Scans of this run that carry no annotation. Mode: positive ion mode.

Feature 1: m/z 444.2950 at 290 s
83.050 <8%>; 86.093 <10%>; 106.065 <8%>; 123.079 <12%>; 138.056 <9%>; 145.102 <21%>; 157.103 <10%>; 159.070 <9%>; 159.116 <12%>; 167.106 <9%>; 204.088 <18%>; 221.162 <9%>; 231.134 <9%>; 247.166 <9%>; 263.160 <10%>; 267.177 <9%>; 268.172 <10%>; 281.174 <13%>; 285.189 <12%>; 303.204 <9%>; 398.240 <10%>; 409.278 <16%>; 410.233 <9%>; 411.286 <10%>; 427.288 <14%>; 442.244 <9%>; 442.284 <21%>; 444.293 <100%>

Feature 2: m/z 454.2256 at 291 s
86.095 <8%>; 129.102 <6%>; 131.085 <13%>; 143.084 <7%>; 160.046 <7%>; 176.110 <6%>; 177.121 <6%>; 189.161 <7%>; 255.092 <7%>; 262.179 <7%>; 277.176 <10%>; 327.178 <6%>; 333.173 <7%>; 344.220 <24%>; 351.181 <6%>; 372.209 <6%>; 390.223 <61%>; 391.231 <17%>; 419.238 <6%>; 427.675 <6%>; 433.159 <9%>; 437.215 <7%>; 451.279 <6%>; 452.209 <10%>; 452.245 <6%>; 452.273 <7%>; 452.303 <8%>; 454.225 <100%>

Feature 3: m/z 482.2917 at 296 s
86.095 <10%>; 121.103 <11%>; 126.022 <38%>; 130.050 <12%>; 131.084 <9%>; 147.116 <14%>; 175.149 <10%>; 185.131 <8%>; 201.159 <7%>; 208.068 <8%>; 211.149 <8%>; 221.153 <9%>; 227.108 <9%>; 227.146 <9%>; 273.122 <7%>; 301.218 <7%>; 333.145 <12%>; 339.273 <13%>; 340.273 <7%>; 383.216 <7%>; 439.315 <7%>; 461.251 <7%>; 464.278 <100%>; 465.283 <23%>; 466.281 <10%>; 479.263 <7%>; 480.267 <13%>; 482.288 <19%>

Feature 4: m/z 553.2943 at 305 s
85.028 <5%>; 86.096 <8%>; 105.034 <12%>; 117.073 <6%>; 130.050 <9%>; 131.082 <15%>; 141.018 <5%>; 144.100 <7%>; 145.107 <5%>; 147.046 <5%>; 159.077 <7%>; 225.162 <6%>; 249.074 <9%>; 267.089 <7%>; 287.052 <9%>; 287.092 <20%>; 333.088 <6%>; 370.223 <5%>; 429.913 <6%>; 440.278 <5%>; 501.323 <6%>; 521.316 <6%>; 550.299 <12%>; 551.001 <8%>; 551.247 <7%>; 551.337 <37%>; 551.394 <5%>; 553.297 <100%>

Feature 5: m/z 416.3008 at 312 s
85.027 <17%>; 119.087 <6%>; 122.027 <20%>; 126.022 <6%>; 135.119 <9%>; 136.076 <7%>; 145.097 <7%>; 147.109 <6%>; 159.091 <6%>; 161.133 <14%>; 175.151 <6%>; 177.158 <7%>; 195.100 <6%>; 196.115 <9%>; 197.154 <10%>; 208.071 <5%>; 229.077 <10%>; 230.125 <6%>; 244.136 <7%>; 252.162 <5%>; 261.184 <7%>; 263.198 <8%>; 273.206 <10%>; 287.219 <6%>; 397.245 <9%>; 397.304 <6%>; 412.749 <6%>; 416.301 <100%>

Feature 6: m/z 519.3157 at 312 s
95.084 <4%>; 121.096 <4%>; 122.025 <4%>; 126.022 <5%>; 159.094 <6%>; 160.041 <5%>; 161.135 <4%>; 162.109 <6%>; 163.115 <4%>; 199.142 <5%>; 221.151 <4%>; 227.143 <6%>; 235.170 <4%>; 245.132 <6%>; 337.254 <4%>; 447.294 <41%>; 448.296 <5%>; 462.262 <17%>; 463.269 <5%>; 464.296 <5%>; 480.276 <7%>; 481.282 <7%>; 499.299 <6%>; 508.315 <5%>; 516.267 <6%>; 517.274 <6%>; 517.308 <9%>; 519.314 <100%>

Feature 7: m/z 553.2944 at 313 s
81.071 <2%>; 85.028 <7%>; 117.070 <2%>; 122.026 <2%>; 129.070 <2%>; 130.085 <4%>; 131.084 <3%>; 141.070 <2%>; 144.101 <3%>; 151.108 <2%>; 160.042 <2%>; 167.033 <2%>; 187.151 <2%>; 215.139 <2%>; 259.184 <2%>; 267.089 <4%>; 274.109 <3%>; 287.089 <2%>; 313.139 <2%>; 331.192 <6%>; 520.310 <2%>; 533.279 <2%>; 536.236 <2%>; 539.307 <2%>; 550.292 <2%>; 550.332 <4%>; 551.334 <6%>; 553.294 <100%>

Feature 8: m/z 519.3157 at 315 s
126.019 <11%>; 129.102 <8%>; 130.052 <8%>; 145.101 <10%>; 160.048 <8%>; 171.121 <9%>; 175.098 <8%>; 197.134 <9%>; 201.125 <10%>; 202.126 <7%>; 219.175 <7%>; 227.181 <9%>; 365.248 <9%>; 447.245 <7%>; 447.291 <32%>; 448.278 <7%>; 462.268 <19%>; 482.274 <7%>; 498.285 <8%>; 499.307 <16%>; 501.276 <9%>; 501.324 <9%>; 504.316 <7%>; 516.227 <9%>; 516.300 <11%>; 517.291 <19%>; 517.400 <10%>; 519.309 <100%>

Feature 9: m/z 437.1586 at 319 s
106.065 <38%>; 114.036 <26%>; 118.069 <16%>; 125.058 <16%>; 133.034 <19%>; 149.101 <12%>; 160.044 <100%>; 161.050 <14%>; 162.040 <18%>; 175.086 <18%>; 189.090 <17%>; 257.151 <18%>; 258.054 <15%>; 259.069 <18%>; 260.203 <14%>; 289.104 <17%>; 301.113 <14%>; 333.093 <14%>; 370.202 <13%>; 375.151 <12%>; 394.196 <13%>; 400.255 <16%>; 417.232 <13%>; 419.249 <29%>; 421.259 <18%>; 435.255 <48%>; 435.525 <13%>; 437.163 <17%>

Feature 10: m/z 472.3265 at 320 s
81.070 <25%>; 86.094 <19%>; 95.084 <12%>; 121.101 <22%>; 123.116 <13%>; 131.087 <15%>; 133.101 <19%>; 149.131 <21%>; 159.116 <14%>; 161.131 <16%>; 173.103 <12%>; 175.153 <16%>; 179.037 <15%>; 193.126 <15%>; 223.111 <18%>; 275.202 <16%>; 277.214 <17%>; 293.209 <26%>; 301.217 <13%>; 311.229 <21%>; 321.218 <13%>; 435.262 <12%>; 437.301 <15%>; 452.274 <13%>; 455.323 <13%>; 470.254 <13%>; 470.320 <39%>; 472.330 <100%>

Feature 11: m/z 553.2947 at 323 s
85.027 <3%>; 130.084 <5%>; 132.103 <4%>; 133.101 <4%>; 144.101 <5%>; 145.101 <6%>; 147.119 <4%>; 148.000 <3%>; 160.037 <4%>; 173.130 <3%>; 185.101 <3%>; 215.137 <5%>; 274.111 <4%>; 287.095 <8%>; 293.136 <3%>; 293.185 <3%>; 313.201 <3%>; 331.191 <7%>; 349.290 <3%>; 375.123 <4%>; 391.281 <4%>; 413.262 <4%>; 431.266 <3%>; 528.210 <4%>; 533.312 <4%>; 534.331 <3%>; 551.324 <10%>; 553.294 <100%>

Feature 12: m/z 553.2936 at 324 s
85.028 <8%>; 86.096 <4%>; 105.033 <5%>; 119.080 <5%>; 130.049 <10%>; 130.088 <5%>; 135.117 <4%>; 136.078 <4%>; 144.096 <4%>; 145.099 <6%>; 147.116 <5%>; 160.023 <4%>; 163.113 <5%>; 183.069 <5%>; 187.152 <5%>; 211.147 <4%>; 224.094 <5%>; 287.094 <5%>; 331.186 <7%>; 333.200 <6%>; 391.276 <5%>; 429.923 <6%>; 550.262 <6%>; 550.294 <6%>; 550.330 <5%>; 550.382 <4%>; 551.301 <10%>; 553.293 <100%>

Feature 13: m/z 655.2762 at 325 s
120.081 <4%>; 126.023 <10%>; 132.081 <3%>; 161.094 <3%>; 165.091 <22%>; 168.040 <3%>; 247.110 <4%>; 266.105 <9%>; 268.111 <3%>; 325.252 <3%>; 334.133 <3%>; 355.097 <3%>; 427.361 <4%>; 428.360 <4%>; 466.293 <3%>; 478.239 <7%>; 523.239 <4%>; 537.255 <10%>; 538.249 <3%>; 582.242 <7%>; 596.266 <15%>; 597.261 <4%>; 598.272 <3%>; 644.415 <3%>; 652.342 <8%>; 652.423 <3%>; 653.342 <4%>; 655.275 <100%>

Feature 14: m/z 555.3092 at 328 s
85.029 <8%>; 95.084 <2%>; 117.070 <2%>; 119.087 <3%>; 122.027 <3%>; 130.047 <6%>; 130.085 <3%>; 133.101 <4%>; 144.102 <5%>; 145.050 <2%>; 147.118 <2%>; 164.037 <3%>; 189.166 <11%>; 199.149 <2%>; 223.154 <2%>; 243.154 <3%>; 315.196 <2%>; 331.193 <2%>; 333.206 <6%>; 392.286 <4%>; 502.290 <2%>; 521.222 <2%>; 523.314 <2%>; 540.335 <2%>; 552.270 <3%>; 553.295 <18%>; 553.334 <6%>; 555.310 <100%>

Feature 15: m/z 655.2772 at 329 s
110.072 <1%>; 165.092 <5%>; 173.128 <1%>; 253.146 <1%>; 301.119 <1%>; 419.222 <1%>; 427.357 <1%>; 443.347 <1%>; 478.231 <1%>; 479.243 <1%>; 522.241 <1%>; 523.239 <2%>; 524.229 <1%>; 537.249 <3%>; 538.227 <1%>; 538.257 <2%>; 551.254 <1%>; 582.255 <2%>; 595.244 <1%>; 596.264 <11%>; 597.209 <1%>; 597.261 <4%>; 598.276 <1%>; 608.211 <1%>; 653.343 <1%>; 653.379 <1%>; 653.424 <1%>; 655.276 <100%>

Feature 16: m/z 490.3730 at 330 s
85.028 <11%>; 95.052 <3%>; 107.088 <2%>; 117.068 <2%>; 120.081 <2%>; 137.137 <3%>; 144.103 <2%>; 163.110 <3%>; 165.091 <3%>; 249.182 <2%>; 257.190 <3%>; 281.275 <2%>; 283.200 <2%>; 297.248 <3%>; 317.213 <5%>; 333.203 <4%>; 425.219 <2%>; 437.308 <2%>; 447.287 <2%>; 454.262 <4%>; 455.330 <2%>; 487.229 <3%>; 487.314 <2%>; 487.344 <3%>; 488.191 <3%>; 488.282 <4%>; 488.340 <3%>; 490.374 <100%>

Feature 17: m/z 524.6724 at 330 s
106.066 <11%>; 114.037 <12%>; 115.020 <4%>; 122.025 <5%>; 157.080 <3%>; 160.043 <100%>; 161.046 <6%>; 162.036 <4%>; 185.072 <3%>; 191.081 <6%>; 200.036 <3%>; 201.066 <9%>; 217.066 <5%>; 259.071 <9%>; 260.073 <3%>; 287.087 <5%>; 307.116 <3%>; 333.090 <28%>; 334.091 <5%>; 349.287 <3%>; 350.117 <3%>; 381.160 <4%>; 411.294 <5%>; 413.303 <5%>; 506.332 <5%>; 522.253 <4%>; 522.306 <4%>; 524.674 <25%>

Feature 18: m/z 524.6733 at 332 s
106.067 <10%>; 114.037 <8%>; 120.080 <2%>; 160.043 <100%>; 161.044 <7%>; 163.084 <4%>; 173.070 <3%>; 174.061 <3%>; 191.085 <4%>; 191.145 <2%>; 200.039 <3%>; 201.067 <7%>; 208.102 <3%>; 213.065 <3%>; 217.062 <3%>; 259.071 <7%>; 324.138 <3%>; 333.091 <21%>; 334.099 <5%>; 393.271 <3%>; 395.293 <3%>; 411.289 <6%>; 413.302 <6%>; 425.303 <4%>; 506.336 <5%>; 522.262 <3%>; 522.324 <3%>; 524.673 <30%>

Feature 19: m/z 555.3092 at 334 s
85.028 <4%>; 119.085 <3%>; 122.027 <6%>; 126.024 <3%>; 133.101 <3%>; 144.103 <6%>; 163.117 <3%>; 171.117 <3%>; 181.071 <3%>; 185.098 <4%>; 189.162 <6%>; 193.078 <3%>; 193.165 <3%>; 204.186 <3%>; 237.121 <3%>; 247.144 <3%>; 262.131 <3%>; 333.207 <10%>; 428.276 <3%>; 453.292 <4%>; 454.298 <13%>; 472.312 <4%>; 502.297 <3%>; 520.302 <3%>; 521.306 <3%>; 552.268 <7%>; 553.299 <11%>; 555.312 <100%>

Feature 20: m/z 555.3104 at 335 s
85.028 <7%>; 119.085 <8%>; 122.027 <5%>; 130.049 <17%>; 144.103 <4%>; 147.080 <4%>; 147.117 <6%>; 229.112 <4%>; 243.150 <4%>; 281.193 <4%>; 332.196 <4%>; 333.204 <10%>; 454.224 <4%>; 454.304 <10%>; 455.305 <5%>; 471.317 <4%>; 472.308 <6%>; 487.279 <4%>; 502.262 <4%>; 535.277 <4%>; 535.324 <4%>; 536.321 <5%>; 552.235 <5%>; 552.282 <7%>; 552.346 <5%>; 553.251 <8%>; 553.293 <18%>; 555.308 <100%>

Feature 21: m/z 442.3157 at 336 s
84.077 <9%>; 85.028 <14%>; 95.085 <9%>; 107.048 <6%>; 110.071 <7%>; 121.102 <8%>; 123.118 <7%>; 135.121 <7%>; 144.107 <6%>; 151.112 <6%>; 161.132 <8%>; 169.109 <7%>; 181.123 <7%>; 204.114 <6%>; 215.162 <7%>; 245.183 <6%>; 251.113 <7%>; 263.199 <12%>; 267.162 <6%>; 275.201 <7%>; 337.227 <6%>; 365.237 <6%>; 405.273 <7%>; 422.256 <6%>; 440.263 <12%>; 440.313 <6%>; 440.339 <6%>; 442.316 <100%>

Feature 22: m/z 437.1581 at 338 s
106.065 <31%>; 107.069 <9%>; 114.037 <20%>; 117.070 <6%>; 121.102 <8%>; 132.081 <9%>; 146.058 <8%>; 151.111 <8%>; 153.130 <9%>; 157.078 <16%>; 160.043 <100%>; 161.094 <6%>; 173.075 <10%>; 175.088 <12%>; 176.087 <7%>; 207.143 <9%>; 215.084 <7%>; 241.061 <9%>; 265.182 <7%>; 271.069 <8%>; 276.167 <9%>; 333.087 <19%>; 334.096 <9%>; 382.187 <9%>; 421.253 <9%>; 435.236 <18%>; 435.298 <9%>; 437.153 <14%>

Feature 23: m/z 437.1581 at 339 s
81.067 <9%>; 106.065 <8%>; 115.052 <11%>; 146.073 <10%>; 153.101 <7%>; 160.042 <100%>; 162.037 <10%>; 175.086 <28%>; 179.106 <8%>; 185.115 <7%>; 191.093 <9%>; 192.117 <10%>; 199.119 <8%>; 200.035 <9%>; 201.067 <19%>; 201.160 <8%>; 211.113 <7%>; 228.157 <7%>; 259.071 <24%>; 263.115 <10%>; 290.200 <8%>; 333.085 <28%>; 383.165 <8%>; 421.257 <10%>; 422.261 <10%>; 435.240 <18%>; 435.275 <9%>; 437.154 <29%>

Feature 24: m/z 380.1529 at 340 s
84.044 <10%>; 95.084 <7%>; 107.092 <9%>; 120.080 <8%>; 130.050 <30%>; 133.104 <6%>; 138.004 <6%>; 147.026 <8%>; 157.094 <6%>; 162.022 <58%>; 163.030 <13%>; 165.039 <20%>; 193.098 <10%>; 213.043 <6%>; 221.100 <100%>; 225.144 <7%>; 249.095 <84%>; 250.098 <15%>; 275.105 <12%>; 292.135 <14%>; 324.080 <12%>; 325.097 <9%>; 329.258 <8%>; 338.143 <21%>; 346.290 <7%>; 362.230 <7%>; 378.213 <8%>; 380.149 <37%>

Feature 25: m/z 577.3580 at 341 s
86.097 <3%>; 120.081 <4%>; 123.087 <4%>; 129.105 <5%>; 142.939 <4%>; 144.101 <3%>; 185.135 <3%>; 195.096 <3%>; 197.146 <3%>; 201.119 <3%>; 209.082 <3%>; 243.139 <3%>; 263.140 <3%>; 297.120 <6%>; 305.138 <3%>; 335.170 <3%>; 505.330 <41%>; 506.317 <3%>; 506.350 <8%>; 507.342 <4%>; 520.345 <3%>; 556.285 <3%>; 557.346 <3%>; 574.308 <3%>; 575.249 <5%>; 575.325 <8%>; 575.569 <3%>; 577.352 <100%>

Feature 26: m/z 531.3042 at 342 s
121.100 <13%>; 143.091 <9%>; 145.105 <11%>; 185.132 <12%>; 197.080 <31%>; 201.162 <12%>; 211.148 <12%>; 213.162 <12%>; 245.194 <10%>; 255.211 <13%>; 257.185 <10%>; 289.215 <17%>; 309.204 <21%>; 336.255 <9%>; 395.296 <34%>; 396.295 <11%>; 397.312 <55%>; 398.282 <9%>; 398.313 <28%>; 413.305 <98%>; 414.295 <11%>; 415.319 <100%>; 513.309 <10%>; 528.373 <55%>; 529.275 <21%>; 529.313 <35%>; 529.368 <34%>; 531.311 <83%>

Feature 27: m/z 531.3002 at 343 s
121.103 <17%>; 123.084 <11%>; 145.105 <18%>; 159.116 <15%>; 169.103 <10%>; 173.131 <13%>; 197.081 <22%>; 199.150 <12%>; 216.190 <10%>; 227.176 <10%>; 237.163 <9%>; 309.210 <18%>; 363.218 <10%>; 395.303 <13%>; 397.310 <89%>; 398.309 <28%>; 413.302 <61%>; 414.313 <17%>; 415.322 <88%>; 416.325 <36%>; 497.233 <10%>; 513.308 <9%>; 528.258 <12%>; 528.299 <17%>; 528.369 <50%>; 529.281 <37%>; 529.366 <36%>; 531.307 <100%>

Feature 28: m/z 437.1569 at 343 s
95.085 <17%>; 106.065 <29%>; 114.035 <13%>; 119.086 <10%>; 130.064 <11%>; 149.133 <11%>; 160.044 <100%>; 161.048 <15%>; 173.070 <13%>; 175.087 <10%>; 183.117 <12%>; 201.065 <12%>; 203.145 <10%>; 208.107 <12%>; 217.071 <10%>; 246.158 <12%>; 253.190 <10%>; 268.198 <13%>; 275.202 <12%>; 286.162 <10%>; 304.825 <11%>; 397.159 <11%>; 405.266 <12%>; 417.299 <13%>; 434.313 <11%>; 435.236 <38%>; 435.274 <26%>; 437.159 <28%>

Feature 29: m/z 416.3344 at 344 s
81.069 <3%>; 85.028 <13%>; 117.073 <3%>; 119.084 <3%>; 121.095 <2%>; 131.086 <3%>; 145.101 <4%>; 147.118 <3%>; 161.132 <2%>; 164.040 <2%>; 171.115 <3%>; 213.164 <3%>; 215.183 <2%>; 219.211 <2%>; 227.181 <2%>; 231.171 <2%>; 241.196 <2%>; 263.234 <2%>; 281.251 <2%>; 289.214 <2%>; 397.309 <41%>; 398.313 <9%>; 399.321 <5%>; 402.232 <2%>; 402.267 <4%>; 414.217 <2%>; 414.322 <30%>; 416.336 <100%>

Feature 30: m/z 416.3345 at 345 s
85.028 <45%>; 86.035 <4%>; 109.101 <5%>; 123.116 <5%>; 135.117 <4%>; 144.102 <11%>; 147.114 <4%>; 157.100 <4%>; 159.117 <5%>; 161.137 <7%>; 163.149 <5%>; 171.118 <5%>; 173.130 <8%>; 201.164 <4%>; 213.161 <6%>; 214.170 <4%>; 227.182 <5%>; 239.181 <4%>; 303.225 <4%>; 339.255 <5%>; 379.241 <4%>; 397.312 <52%>; 398.314 <11%>; 399.316 <6%>; 402.270 <5%>; 414.190 <5%>; 414.323 <100%>; 416.335 <88%>

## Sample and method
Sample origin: Mus musculus
Mass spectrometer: maXis
Antibiotics: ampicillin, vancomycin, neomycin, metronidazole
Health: NASH, obesity, HCC, ABX
Strain: C57Bl/6
Treatment: high-fat diet
Method: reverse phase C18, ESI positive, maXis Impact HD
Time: 11 months
Extract: ethanol-water (9:1)
Material: feces
Project: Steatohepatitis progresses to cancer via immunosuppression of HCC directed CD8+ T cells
